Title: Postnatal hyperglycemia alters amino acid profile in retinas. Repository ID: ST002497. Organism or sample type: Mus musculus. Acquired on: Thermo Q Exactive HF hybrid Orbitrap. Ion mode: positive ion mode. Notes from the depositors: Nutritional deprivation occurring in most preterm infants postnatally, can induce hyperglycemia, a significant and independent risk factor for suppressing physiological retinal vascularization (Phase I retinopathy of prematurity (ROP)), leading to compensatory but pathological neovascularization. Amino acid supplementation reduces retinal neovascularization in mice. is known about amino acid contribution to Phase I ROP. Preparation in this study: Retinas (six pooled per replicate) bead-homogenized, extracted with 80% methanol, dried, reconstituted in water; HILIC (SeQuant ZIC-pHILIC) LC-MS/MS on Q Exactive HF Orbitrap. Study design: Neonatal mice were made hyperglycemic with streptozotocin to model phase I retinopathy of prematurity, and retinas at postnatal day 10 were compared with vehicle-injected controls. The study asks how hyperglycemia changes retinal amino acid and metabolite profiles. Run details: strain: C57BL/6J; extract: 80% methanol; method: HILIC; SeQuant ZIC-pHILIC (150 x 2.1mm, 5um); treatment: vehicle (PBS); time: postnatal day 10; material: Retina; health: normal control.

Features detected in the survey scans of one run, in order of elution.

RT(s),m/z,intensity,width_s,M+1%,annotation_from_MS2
1020,104.071,5.1e5,470,-,
1021,322.076,8.7e6,14,12,C11H16NO10+
1021,344.058,6.7e6,14,11,C11H15NNaO10+
1021,189.160,5.0e6,20,9,Nepsilon;nepsilon;nepsilon-trimethyllysine; C9H20N2O2 [M+H]+
1021,665.128,1.3e6,10,20,
1021,360.032,3.9e5,13,13,
1021,304.066,3.8e5,13,12,
1023,367.134,2.9e6,11,12,
1033,100.113,2.2e6,48,6,
1043,142.948,2.9e5,111,-,
1057,133.097,3.0e6,28,5,C5H13N2O2+
1058,116.071,1.6e6,29,5,
1058,115.087,3.7e5,28,5,
1080,189.134,4.2e5,22,6,
1087,161.128,2.8e6,22,7,N-Methyllysine; C7H16N2O2 [M+H]+
1099,137.071,1.8e6,28,6,1-Methylnicotinamide; C7H9N2O [M]+
1101,246.181,6.5e6,22,12,
1103,123.594,4.4e5,21,-,
1118,128.954,1.2e6,112,1,
1146,147.144,2.8e5,18,-,
1154,147.113,3.1e7,25,7,
1154,130.086,7.4e6,25,6,
1154,191.076,1.1e6,30,5,
1154,191.102,7.3e5,22,5,
1154,129.102,3.0e5,25,6,
1155,155.127,3.4e6,23,-,
1155,169.094,2.8e6,27,-,
1155,84.081,2.5e6,27,6,
1155,137.103,6.1e5,23,-,
1155,358.200,6.0e5,25,12,
1155,90.095,3.2e5,23,-,
1159,147.145,2.9e5,25,-,
1200,139.018,4.5e5,562,-,
1208,175.161,3.0e5,17,7,
1209,197.101,6.0e5,24,5,
1210,176.116,4.3e5,28,6,
1212,175.119,3.2e7,30,7,
1213,185.127,1.2e7,31,0,
1216,184.124,5.6e5,28,-,
1216,130.098,2.9e5,30,5,
1240,189.134,2.4e6,25,6,Homoarginine; C7H16N4O2 [M+H]+
1276,128.954,1.4e6,113,-,
1473,105.043,4.3e5,31,3,
1475,128.953,1.1e7,27,1,
1475,234.918,1.2e6,47,-,
1475,106.972,6.4e5,25,-,
1475,274.910,5.8e5,49,-,
1475,296.918,4.5e5,49,-,
1475,318.900,3.5e5,43,-,
1475,340.882,2.7e5,46,-,
1476,168.946,1.9e6,34,-,
1477,380.900,2.8e5,45,5,
1500,184.920,3.8e5,13,-,
1501,144.927,1.6e6,16,1,
1504,200.894,2.9e5,13,-,
1507,78.956,6.9e5,69,-,
1526,96.928,2.3e6,27,-,
1526,160.901,2.0e6,63,-,
1526,250.051,8.1e5,48,7,
1530,94.930,1.4e7,28,-,
1530,176.875,1.3e7,25,1,
1530,138.919,9.7e5,27,-,
1530,276.831,7.5e5,24,2,
1530,338.831,5.6e5,23,-,
1530,232.841,5.6e5,23,-,
1530,79.990,4.8e5,31,2,
1530,314.787,4.3e5,28,3,
1530,376.787,4.1e5,27,-,
1567,144.927,1.0e6,33,1,
